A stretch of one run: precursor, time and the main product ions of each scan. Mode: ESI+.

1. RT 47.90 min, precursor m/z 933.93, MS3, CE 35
(384.4406 149) (489.2928 108) (495.0759 202) (527.4194 89) (647.2784 75) (647.9306 70) (672.5353 211) (730.8065 104) (736.5383 463) (753.7638 88) (797.1863 260) (801.0767 342) (848.5276 149) (853.0473 101) (854.1019 108) (862.4714 81) (864.4748 166) (869.2442 75) (877.6985 624) (884.8696 206) (894.3642 381) (900.2742 700) (905.6269 999) (908.6124 71) (919.1423 670) (919.7977 222) (920.4638 159) (921.8182 689)

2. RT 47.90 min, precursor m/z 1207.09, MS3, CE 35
(456.3030 341) (523.6569 185) (657.3064 151) (668.7137 46) (783.6312 129) (826.4233 191) (921.7251 146) (985.2471 207) (1029.3198 233) (1055.3297 146) (1056.0513 224) (1066.7305 999) (1072.6904 220) (1130.8328 322) (1170.1848 46) (1186.1515 206) (1191.7688 200)

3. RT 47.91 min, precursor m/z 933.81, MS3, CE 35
(505.7402 117) (654.5406 230) (668.5484 511) (675.4954 82) (797.5408 99) (851.4114 746) (858.9746 533) (900.1674 999) (919.0971 594)

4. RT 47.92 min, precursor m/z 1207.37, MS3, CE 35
(829.2234 154) (836.5367 191) (864.9817 443) (921.4747 455) (983.7402 159) (985.2087 210) (1014.1119 163) (1019.8811 201) (1020.7632 147) (1033.9376 197) (1053.6832 301) (1056.7864 159) (1066.7112 268) (1070.8763 175) (1077.7325 223) (1097.0603 153) (1117.1115 237) (1122.1276 180) (1128.1743 161) (1130.7136 247) (1131.5286 227) (1137.0984 999) (1140.0000 156) (1142.4128 186) (1143.5710 186) (1164.6406 512) (1169.4783 298) (1195.4092 812)

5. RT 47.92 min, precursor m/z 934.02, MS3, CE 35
(401.1685 60) (418.9251 211) (463.9133 257) (513.3799 61) (574.6155 130) (616.2786 226) (625.3901 125) (642.5680 144) (673.2186 149) (711.6057 291) (737.0356 70) (741.2927 58) (781.5635 128) (824.8146 129) (840.4802 229) (851.1161 82) (861.4413 269) (864.5398 50) (865.4752 80) (870.3725 130) (876.8592 241) (877.8159 213) (894.0001 55) (900.4865 677) (905.6458 999) (909.4676 183) (919.3083 404) (921.7365 284)

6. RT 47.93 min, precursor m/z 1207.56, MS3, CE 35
(719.3541 99) (757.5128 92) (824.7161 146) (864.5715 200) (888.2888 101) (921.6141 262) (947.7555 139) (967.3309 170) (975.6750 169) (985.2289 277) (1020.7418 161) (1034.5760 96) (1067.6333 99) (1072.0305 210) (1078.0720 115) (1122.6462 160) (1128.0796 342) (1130.8982 366) (1137.4655 125) (1139.3633 165) (1154.8590 132) (1169.7638 999) (1172.6448 120) (1174.0585 110) (1184.4355 222) (1186.5767 271) (1187.3083 118) (1195.2847 521)

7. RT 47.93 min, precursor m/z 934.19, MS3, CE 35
(415.6326 30) (455.5508 32) (574.1423 175) (585.4153 37) (593.9575 75) (659.0505 32) (673.0029 128) (683.0031 98) (711.7326 320) (731.6252 63) (737.4378 158) (753.7156 26) (830.0180 24) (843.1808 74) (851.8109 118) (864.5810 336) (881.8912 132) (884.8937 52) (886.5821 209) (887.3629 206) (889.3528 104) (900.5071 999) (905.6486 58) (910.1791 271) (913.2548 178) (919.3636 632) (921.4319 39) (922.4703 299)

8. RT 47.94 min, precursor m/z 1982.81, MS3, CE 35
(1870.2979 38) (1876.6072 65) (1899.6526 47) (1901.8958 220) (1915.2903 189) (1919.2607 61) (1920.9485 329) (1923.0493 77) (1934.6362 92) (1938.4126 99) (1941.5020 44) (1943.0759 111) (1944.3997 66) (1947.2791 129) (1951.7629 111) (1953.2573 83) (1955.1340 322) (1957.9187 71) (1958.5276 67) (1959.4856 253) (1960.1531 47) (1961.7253 617) (1964.6111 403) (1966.8955 71) (1968.4221 47) (1970.2627 119) (1974.2302 999) (1976.2637 43)

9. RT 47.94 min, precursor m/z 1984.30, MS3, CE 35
(1808.2156 109) (1817.8479 153) (1850.9255 43) (1864.5911 231) (1877.9329 115) (1894.5994 55) (1913.5938 91) (1922.9749 153) (1929.2480 68) (1930.5310 850) (1941.2986 69) (1944.3391 81) (1948.2310 182) (1951.2854 267) (1953.8162 110) (1955.8252 97) (1960.9888 50) (1962.5532 208) (1964.9929 47) (1967.4365 64) (1968.8381 187) (1970.0710 51) (1971.8586 65) (1973.0662 82) (1976.8689 61) (1977.5195 42) (1980.5947 999) (1982.4453 197)

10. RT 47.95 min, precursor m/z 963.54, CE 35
(547.9774 34) (576.4749 31) (632.8916 42) (668.6649 20) (730.8959 32) (742.4579 94) (797.2629 106) (862.8934 92) (867.5352 23) (891.0776 27) (898.6346 78) (900.3423 558) (905.0843 33) (905.7393 178) (919.4067 425) (920.6379 23) (921.6456 46) (926.9083 33) (933.9703 999) (935.2704 27)

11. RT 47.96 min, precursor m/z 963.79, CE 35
(441.3307 36) (548.1030 63) (576.4909 31) (633.0090 31) (731.1307 58) (742.4875 99) (743.5340 27) (797.3688 55) (813.8019 21) (862.7873 96) (864.5274 27) (867.3979 20) (877.8134 26) (881.6442 21) (890.7209 21) (891.3686 20) (894.5308 30) (898.7868 102) (900.4674 368) (905.7542 211) (910.5338 22) (913.7219 30) (919.5082 496) (926.9451 23) (934.0289 999) (934.9221 60) (936.1177 27)

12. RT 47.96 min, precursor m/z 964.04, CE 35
(441.3566 26) (547.9726 57) (576.6767 32) (625.4733 29) (632.9796 24) (731.2513 67) (742.4187 61) (743.4509 30) (797.3024 67) (853.4984 34) (862.9179 74) (864.6888 55) (867.4190 28) (868.1091 22) (877.3611 49) (894.6066 33) (898.7286 87) (900.5335 423) (905.7263 172) (906.4224 28) (910.4055 29) (919.5949 434) (921.4280 27) (922.5362 39) (927.3893 29) (929.5107 25) (934.1149 999) (935.4629 60)

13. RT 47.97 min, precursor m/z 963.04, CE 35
(441.4841 218) (456.1697 241) (490.3333 627) (663.5707 280) (672.3545 221) (686.4620 855) (709.2081 682) (752.6457 954) (886.2798 432) (888.4533 999) (945.6967 500)

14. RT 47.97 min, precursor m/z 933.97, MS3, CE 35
(415.5031 58) (517.8012 42) (559.6248 109) (566.4164 76) (597.4963 75) (616.1658 141) (625.4373 219) (648.9027 75) (649.5757 135) (657.3054 73) (668.3323 92) (705.2599 95) (711.4803 87) (753.7741 117) (755.3380 106) (797.1565 136) (801.0782 118) (803.4349 50) (843.0772 58) (862.9811 55) (877.2023 308) (889.0877 120) (894.3521 185) (898.4912 373) (900.2927 999) (905.7802 806) (919.3869 351) (921.5567 237)

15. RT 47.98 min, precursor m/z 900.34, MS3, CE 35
(534.3951 177) (645.2523 145) (652.1573 78) (690.1334 94) (705.6163 212) (722.0356 213) (744.6798 135) (750.0110 232) (760.2159 421) (762.8929 331) (764.0883 122) (779.3195 237) (782.6081 154) (800.8518 200) (803.3304 174) (808.4009 237) (824.7659 142) (830.7962 85) (843.5181 340) (856.5944 999) (857.7325 457) (861.2511 211) (862.6827 376) (867.2852 780) (870.0950 91) (874.8539 147) (882.7631 88) (886.0789 78)

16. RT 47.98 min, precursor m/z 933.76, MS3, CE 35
(423.2335 115) (486.3840 303) (625.6019 125) (853.4673 999) (862.6008 613) (864.7365 189) (867.1299 609) (919.3384 147) (920.5540 182) (921.6601 305)

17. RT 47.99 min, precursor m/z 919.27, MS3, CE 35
(722.8751 129) (881.7545 999) (883.1218 316) (888.5273 502)

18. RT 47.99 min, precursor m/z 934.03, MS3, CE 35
(421.1377 93) (467.5693 71) (573.3620 249) (580.7817 104) (625.5485 178) (681.6317 155) (711.6386 104) (719.6268 75) (748.6044 161) (770.9114 104) (781.5112 84) (803.6462 353) (843.9631 287) (853.0632 247) (854.2042 322) (862.6190 336) (877.3798 494) (878.7121 39) (879.6417 999) (900.2951 509) (905.7583 965) (913.4625 943) (919.2409 313) (920.2255 219) (921.6749 931)

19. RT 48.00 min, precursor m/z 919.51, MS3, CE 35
(371.2646 51) (514.5811 256) (534.1707 45) (573.3873 586) (601.8445 202) (665.8151 359) (670.5519 206) (723.0290 535) (728.6216 482) (730.4371 117) (746.8339 244) (770.3860 523) (784.4048 319) (787.7734 316) (826.9985 278) (836.5599 240) (841.6154 384) (842.2407 458) (843.5842 506) (852.8516 404) (859.2064 385) (865.2750 386) (874.4203 80) (876.9180 202) (886.3055 999) (888.6266 257) (894.9252 240) (905.2451 465)

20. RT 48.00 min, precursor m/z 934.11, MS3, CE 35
(355.3050 270) (372.5429 38) (412.2783 361) (512.0029 109) (597.4731 212) (616.1179 54) (625.4448 365) (656.5539 101) (672.4843 161) (683.8380 151) (712.6527 168) (769.2056 105) (781.7343 42) (782.4379 177) (821.5305 95) (824.6041 160) (837.7294 144) (862.8405 544) (864.7172 264) (866.1112 75) (872.2249 532) (880.7621 55) (899.9918 386) (900.6511 462) (905.6880 999) (919.5834 756) (921.8560 245) (922.9149 231)

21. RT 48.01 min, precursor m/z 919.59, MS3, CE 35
(299.4342 426) (309.7336 791) (421.2317 999) (454.4017 262) (469.3538 360) (573.1770 230) (665.5125 776) (666.5752 244) (722.9633 383) (730.7283 224) (731.4883 829) (736.4194 403) (746.6046 315) (758.5142 271) (776.8284 374) (783.3965 282) (796.7355 407) (837.3032 694) (853.9747 704) (856.2596 216) (860.7975 934) (861.5573 253) (875.6713 994) (876.5151 592) (881.7091 560) (886.4679 898) (889.0003 272) (901.6265 220)

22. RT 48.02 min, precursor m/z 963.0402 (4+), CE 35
(731.2525 59) (742.5184 70) (797.7612 74) (863.1160 69) (900.6607 337) (905.9271 167) (919.7121 327) (934.2690 866) (985.1229 172) (1037.2310 497) (1056.3010 58) (1094.7300 97) (1137.2046 215) (1137.8318 481) (1151.7395 109) (1152.8807 59) (1195.5288 124) (1196.3341 98) (1207.1759 92) (1207.8132 999) (1293.5476 68) (1350.7723 79) (1378.9503 109) (1919.4733 51) (1946.8547 156) (1952.9125 115) (1969.1487 114) (1985.6228 118)

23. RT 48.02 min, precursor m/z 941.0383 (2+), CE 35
(421.2953 62) (441.3372 53) (730.5960 260) (731.5612 82) (742.4703 59) (787.5237 91) (795.7802 98) (811.9788 40) (818.3016 36) (826.2540 619) (868.6943 117) (873.9739 131) (882.7319 999) (898.6533 102) (923.7084 56) (983.5513 60) (1020.5662 37) (1094.7563 127) (1095.8239 61) (1139.6748 106) (1151.8135 335) (1152.8654 159) (1264.8579 112) (1265.9277 48) (1440.7942 184) (1441.8157 181) (1461.0065 175) (1461.9976 104)

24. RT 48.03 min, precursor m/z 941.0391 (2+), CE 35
(421.2311 57) (441.3620 63) (617.3402 40) (672.4726 38) (728.0552 44) (730.4089 183) (731.0711 138) (742.3914 63) (769.4451 42) (787.4091 82) (795.4998 151) (812.1007 44) (826.0574 629) (868.6883 80) (873.8068 108) (882.5983 999) (898.7341 157) (923.4758 105) (983.5961 101) (1020.7438 39) (1094.7465 146) (1139.6614 136) (1151.7701 503) (1196.6797 44) (1264.8373 157) (1440.8546 395) (1460.8907 256) (1590.1097 69)

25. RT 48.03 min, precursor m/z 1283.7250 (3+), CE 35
(928.8688 92) (985.2861 183) (1067.3215 100) (1094.7454 110) (1130.9756 236) (1137.2554 86) (1151.8333 256) (1152.9066 119) (1186.6904 109) (1195.4773 999) (1196.3518 110) (1206.9336 98) (1207.5378 226) (1245.1321 480) (1350.0474 538) (1378.5903 230) (1460.9232 361) (1462.0042 246) (1476.5914 207) (1555.1532 168) (1589.9506 118) (1705.2832 251) (1705.9921 95) (1777.1027 84) (1969.8845 85) (1974.2390 168) (1983.0587 74) (1987.7831 321)

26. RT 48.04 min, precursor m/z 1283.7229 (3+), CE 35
(898.6953 55) (985.3801 142) (1066.5651 111) (1067.2344 66) (1094.7032 100) (1130.7844 257) (1137.2787 98) (1151.7911 185) (1186.4895 78) (1195.4171 999) (1207.2518 243) (1244.9307 406) (1264.8068 77) (1350.0076 403) (1378.2764 103) (1378.9341 115) (1461.0918 484) (1476.6232 160) (1554.7059 211) (1583.3029 72) (1590.0270 90) (1591.1002 54) (1705.2928 342) (1717.9882 72) (1776.2502 147) (1941.5482 99) (1994.2528 104) (1997.3248 83)

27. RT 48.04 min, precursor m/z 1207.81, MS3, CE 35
(798.7896 167) (921.7124 258) (922.6936 196) (929.0386 156) (985.4739 388) (986.1013 170) (990.5005 159) (1017.4597 286) (1018.6450 274) (1020.6150 175) (1023.2024 165) (1028.6830 179) (1036.8851 276) (1054.0970 165) (1056.3597 183) (1067.2671 193) (1098.0579 263) (1108.2642 148) (1119.2224 237) (1131.2488 728) (1132.1193 483) (1137.9314 408) (1169.9235 999) (1186.7535 231) (1187.7068 439) (1192.6008 307) (1195.4951 871) (1196.3665 419)

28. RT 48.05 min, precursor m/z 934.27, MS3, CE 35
(418.6123 289) (419.5976 433) (421.5544 248) (608.7426 140) (616.5206 214) (626.4663 339) (797.8997 621) (853.0864 298) (858.1551 500) (859.5827 95) (862.6891 210) (879.8912 400) (888.8737 322) (891.4118 82) (900.3062 386) (905.7853 999) (907.7208 179) (910.0770 152) (919.9525 82) (921.6287 192) (922.4415 48)

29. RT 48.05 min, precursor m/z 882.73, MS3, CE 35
(459.2988 194) (558.5851 237) (625.7252 214) (672.8076 773) (679.5484 207) (711.5692 502) (719.6364 228) (720.6307 230) (727.8653 235) (728.5231 332) (730.5468 449) (732.2142 876) (742.0997 272) (744.3500 215) (755.9628 478) (756.5717 313) (762.4577 206) (777.5834 237) (784.0425 999) (806.1044 243) (811.6224 651) (817.8619 961) (820.6720 206) (826.2572 758) (844.2761 297) (848.6239 191) (852.4573 206) (868.6869 908)

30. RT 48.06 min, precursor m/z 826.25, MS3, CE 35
(421.2115 276) (502.3471 344) (559.9213 211) (563.4710 188) (567.5995 199) (606.8704 251) (631.4130 584) (668.4390 437) (675.4838 335) (676.1765 275) (680.4675 206) (684.2140 252) (719.6878 681) (720.5049 194) (728.2453 999) (735.6008 184) (744.5258 235) (753.2338 254) (761.3655 254) (762.1564 486) (769.8829 492) (783.8378 260) (796.6086 261) (804.4636 490) (808.7641 296) (811.8730 323) (812.6552 502) (817.4814 960)

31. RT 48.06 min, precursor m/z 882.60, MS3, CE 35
(370.5955 107) (391.1959 165) (489.3995 178) (524.2546 111) (559.7119 124) (615.6981 106) (635.0410 128) (672.6857 251) (699.4410 193) (713.0536 143) (719.6140 209) (727.9888 115) (731.8253 362) (736.9751 106) (744.5788 275) (760.7369 187) (776.7710 141) (784.6373 210) (797.5052 110) (817.9645 365) (824.8148 109) (826.0947 255) (834.1088 109) (848.6629 119) (860.6934 272) (864.3405 242) (868.4654 999) (873.7357 161)

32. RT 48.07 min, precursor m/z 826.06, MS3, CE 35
(274.8616 222) (502.4376 191) (523.5225 276) (580.3875 252) (617.4011 294) (631.4607 337) (643.1819 286) (666.8096 206) (671.6046 195) (675.5386 414) (704.0828 219) (705.5627 266) (711.3276 324) (719.4062 999) (728.0536 655) (730.4017 473) (740.7744 188) (747.9102 310) (761.8534 217) (767.6778 235) (769.4758 268) (798.3431 202) (803.3431 546) (804.1362 503) (808.5578 563) (812.0997 688) (812.8519 247) (817.1906 549)

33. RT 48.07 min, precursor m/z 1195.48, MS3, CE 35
(838.6354 212) (878.6519 210) (888.5671 367) (904.1057 227) (933.1095 215) (980.3018 305) (985.1453 312) (1016.1548 350) (1037.4901 259) (1041.1741 182) (1050.2628 246) (1056.7474 472) (1066.3037 727) (1067.2531 587) (1082.8099 183) (1092.5662 189) (1102.2117 361) (1122.7441 374) (1129.5674 185) (1131.3750 465) (1138.6484 436) (1145.7554 265) (1146.3833 198) (1163.8118 178) (1164.9442 405) (1172.4719 356) (1173.5896 999) (1177.9321 343)

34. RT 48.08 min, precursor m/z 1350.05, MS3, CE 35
(480.7084 374) (728.3887 745) (853.2047 335) (907.9470 355) (914.5042 341) (1028.5238 287) (1046.9368 339) (1059.6548 298) (1063.5082 307) (1064.7913 268) (1071.1165 706) (1155.2646 842) (1170.2168 684) (1195.2952 999) (1213.3596 617) (1221.2644 404) (1250.8728 413) (1251.6995 287) (1254.9868 290) (1256.0275 890) (1270.3506 472) (1284.5656 508) (1286.1555 810) (1293.9561 432) (1297.5889 988) (1300.4570 364) (1325.9565 394) (1336.6456 454)

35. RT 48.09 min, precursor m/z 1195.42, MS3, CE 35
(807.7926 236) (814.8807 214) (888.6018 297) (889.4330 247) (948.6129 265) (967.5054 188) (980.6277 477) (1007.6550 297) (1037.5774 412) (1046.2783 436) (1048.1345 239) (1051.4957 302) (1056.2374 376) (1066.7562 266) (1081.2747 246) (1088.2306 204) (1092.8859 217) (1098.5129 359) (1110.5310 290) (1130.2786 369) (1136.8688 575) (1138.6624 473) (1146.3103 457) (1160.1863 256) (1172.7084 334) (1173.3579 230) (1177.7975 999) (1181.8372 397)

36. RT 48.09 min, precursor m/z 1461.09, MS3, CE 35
(563.5687 88) (613.4762 351) (685.4667 157) (702.7560 92) (742.4059 129) (750.6866 84) (776.6957 431) (807.4338 280) (881.9386 106) (904.4133 100) (961.0978 107) (975.6078 135) (1003.6957 94) (1017.8456 194) (1038.5393 100) (1186.6302 84) (1202.7396 108) (1247.3977 142) (1315.9377 377) (1326.6953 196) (1344.2007 215) (1345.1531 83) (1361.8826 999) (1363.9299 159) (1426.0255 162) (1426.9124 112) (1442.8656 339) (1443.9254 715)

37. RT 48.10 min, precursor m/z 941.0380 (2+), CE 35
(441.3182 57) (730.3802 120) (731.2714 181) (742.5545 56) (787.4427 108) (795.7731 89) (817.5759 71) (818.4788 46) (826.2301 556) (868.5348 44) (873.9338 113) (882.8446 999) (898.6914 102) (899.7741 42) (923.3233 52) (924.1584 41) (983.4813 67) (1094.7703 160) (1095.9062 55) (1139.7349 99) (1151.7394 352) (1152.8787 161) (1264.7510 94) (1265.9146 68) (1440.8424 268) (1441.9166 129) (1461.0347 172) (1461.9474 106)

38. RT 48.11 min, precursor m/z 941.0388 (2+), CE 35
(421.1409 50) (441.2844 74) (617.3758 35) (672.5056 36) (730.4266 155) (731.1120 133) (742.4282 79) (787.5287 80) (795.5913 74) (812.1314 48) (817.3470 57) (826.0466 574) (826.7693 59) (868.7066 63) (874.0687 63) (882.6075 999) (898.7004 161) (983.5663 81) (1020.6784 49) (1094.7615 209) (1131.7338 36) (1139.6499 150) (1151.7776 443) (1196.6833 44) (1264.7885 142) (1440.7996 365) (1460.9995 237) (1589.9816 36)

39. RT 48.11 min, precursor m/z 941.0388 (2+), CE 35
(441.4099 89) (730.4390 241) (731.0431 95) (731.6506 264) (787.4380 109) (795.7927 140) (817.6013 90) (826.2717 849) (827.0866 167) (868.8983 107) (873.9316 106) (882.5711 652) (883.2404 999) (898.6645 146) (983.4965 86) (1094.7339 179) (1095.7419 125) (1139.8055 116) (1151.7805 507) (1152.8098 278) (1153.8226 86) (1264.9012 132) (1265.8461 119) (1440.8263 327) (1441.7911 288) (1442.8202 91) (1461.0133 200) (1461.9510 151)

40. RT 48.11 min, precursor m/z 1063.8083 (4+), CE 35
(1089.9209 67) (1255.9062 53) (1304.7832 999) (1305.5143 78) (1819.6467 61) (1842.4816 81) (1906.6212 51) (1927.2726 159) (1932.2338 66) (1940.8508 56) (1952.7975 62) (1954.5618 81) (1956.8507 440) (1958.4846 226) (1959.9631 421) (1967.7268 78) (1972.9934 105) (1973.7479 156) (1977.7721 468) (1988.7216 96) (1990.0105 261) (1991.3126 301) (1993.5466 81) (1994.2330 883) (1996.3463 150) (1997.5266 55) (1998.7360 73) (1999.7565 52)

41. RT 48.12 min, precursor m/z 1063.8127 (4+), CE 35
(1212.3313 24) (1256.1008 75) (1305.0702 999) (1337.3256 31) (1917.1984 28) (1978.8048 28) (1996.1417 55)

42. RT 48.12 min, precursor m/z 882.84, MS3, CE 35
(410.4814 143) (421.1524 136) (439.3220 112) (680.5959 128) (702.6323 120) (719.5418 241) (720.5897 351) (727.8084 260) (731.9786 377) (732.5815 162) (744.4002 140) (754.0028 145) (756.6459 138) (760.8282 139) (763.7087 172) (784.5837 598) (792.5366 124) (801.3129 368) (811.8909 163) (818.0534 216) (818.9378 154) (825.9771 512) (830.7833 191) (837.9718 169) (860.2488 600) (868.5771 999) (869.2422 315) (873.5278 125)

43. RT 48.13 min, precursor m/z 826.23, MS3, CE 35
(303.4744 137) (425.8451 95) (502.3593 106) (523.5186 122) (526.3483 145) (552.4216 122) (563.4125 81) (590.8583 126) (631.3700 185) (658.0615 86) (671.5609 139) (675.8640 232) (699.8740 255) (711.7138 133) (719.3879 142) (728.0381 519) (731.4471 141) (744.7901 180) (748.8923 97) (755.5814 146) (762.7931 157) (770.0008 125) (776.6210 167) (803.8527 193) (805.0641 112) (808.5995 258) (812.1871 999) (817.3459 347)

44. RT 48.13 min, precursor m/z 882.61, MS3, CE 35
(292.0160 185) (393.1644 147) (615.8148 177) (617.2094 314) (625.3725 158) (699.3324 185) (719.6226 301) (727.9322 413) (730.5891 218) (732.1002 507) (741.9255 196) (744.3583 426) (745.3781 341) (754.0740 215) (756.1008 147) (761.7377 137) (784.6307 139) (812.1605 214) (817.2821 256) (818.2565 572) (826.1046 817) (830.4931 194) (836.7431 174) (848.5497 145) (860.0237 261) (864.9505 157) (868.6503 999) (873.7369 227)

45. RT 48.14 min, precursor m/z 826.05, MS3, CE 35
(421.1809 319) (458.0875 89) (512.2740 82) (523.6830 113) (585.5029 107) (600.2664 95) (602.0985 157) (618.6743 125) (642.7991 107) (646.2186 92) (663.4127 90) (671.6713 200) (697.7759 74) (719.6560 185) (720.9405 249) (728.1066 431) (735.5796 100) (761.7049 99) (767.7680 134) (768.5677 112) (769.6634 128) (776.4879 121) (777.5769 76) (796.6431 120) (808.4267 108) (812.0971 999) (812.7388 151) (817.5070 88)

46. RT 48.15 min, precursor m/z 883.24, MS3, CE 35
(534.2556 280) (607.5308 265) (625.1591 279) (673.0441 371) (711.4042 340) (712.5504 306) (719.6259 606) (727.8784 598) (732.0073 475) (748.0749 296) (754.0172 672) (776.3141 291) (784.5312 257) (785.3608 256) (788.4179 407) (801.0837 260) (801.7858 297) (809.4890 283) (818.3073 931) (819.1293 329) (825.8085 922) (826.7421 764) (833.2984 278) (860.6386 363) (865.7255 485) (868.7619 942) (870.0320 277) (873.6959 999)

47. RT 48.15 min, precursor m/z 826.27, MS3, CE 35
(421.4658 188) (631.4022 313) (654.5239 196) (675.4705 453) (677.1778 253) (681.0270 136) (684.3541 281) (704.2038 137) (711.6531 187) (712.7151 207) (714.5102 234) (721.3245 164) (728.1265 624) (728.7594 287) (735.6474 229) (748.0878 303) (749.0504 230) (760.6420 228) (761.8435 395) (769.7585 179) (797.5864 154) (803.8126 483) (804.7761 292) (808.5239 313) (812.3091 999) (813.1595 418) (817.3113 471) (818.2333 172)

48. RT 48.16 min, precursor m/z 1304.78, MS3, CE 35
(675.1469 75) (1035.7620 44) (1044.5957 91) (1068.3187 80) (1184.8169 36) (1197.4890 172) (1212.0872 202) (1234.7781 73) (1240.8602 51) (1255.7581 999) (1266.5190 216) (1276.9099 215) (1289.8611 194) (1291.1885 70)

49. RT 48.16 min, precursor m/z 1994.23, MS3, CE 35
(1861.8699 55) (1892.3540 85) (1899.3469 59) (1902.6858 120) (1903.9500 58) (1912.3174 94) (1921.4622 55) (1928.5901 27) (1930.0554 67) (1932.0024 99) (1933.9739 28) (1944.6934 175) (1946.0107 29) (1948.0708 69) (1951.7930 67) (1958.3630 43) (1960.7693 107) (1964.7378 60) (1965.5042 58) (1967.5139 155) (1969.2043 32) (1975.7917 174) (1981.9333 97) (1983.4106 242) (1985.4812 51) (1987.8464 999) (1991.9172 337) (1992.6255 38)

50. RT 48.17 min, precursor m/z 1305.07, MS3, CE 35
(952.7269 93) (1077.6265 72) (1110.9185 67) (1118.2356 93) (1123.9911 63) (1174.6031 92) (1191.6538 107) (1194.7539 137) (1203.4946 106) (1206.4565 140) (1212.4558 108) (1221.8381 136) (1225.8127 110) (1229.0593 173) (1232.5060 64) (1235.0078 404) (1246.7400 265) (1249.9880 310) (1255.9730 999) (1256.7594 77) (1261.2408 96) (1267.3473 252) (1269.9438 67) (1274.9257 118) (1283.8226 125) (1289.2148 91) (1290.2666 204) (1291.7628 82)

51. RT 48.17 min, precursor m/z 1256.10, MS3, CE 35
(421.2506 33) (437.2035 33) (510.8438 206) (526.2501 55) (544.1909 135) (588.3325 126) (718.3452 219) (737.6027 162) (807.1115 165) (904.9109 35) (952.6881 138) (993.7269 73) (1081.7562 44) (1095.8038 81) (1116.8954 38) (1146.5027 101) (1177.3872 294) (1180.2219 66) (1193.6055 105) (1206.3789 746) (1211.6985 307) (1212.4915 999) (1215.2872 235) (1224.3749 275) (1235.4623 220) (1238.0339 283) (1241.1637 616)

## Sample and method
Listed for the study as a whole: food metagenome, blank sample
MS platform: LTQ-FT (Thermo Fisher Scientific)
Sample: organism: food metagenome; food: Yogurt
Title: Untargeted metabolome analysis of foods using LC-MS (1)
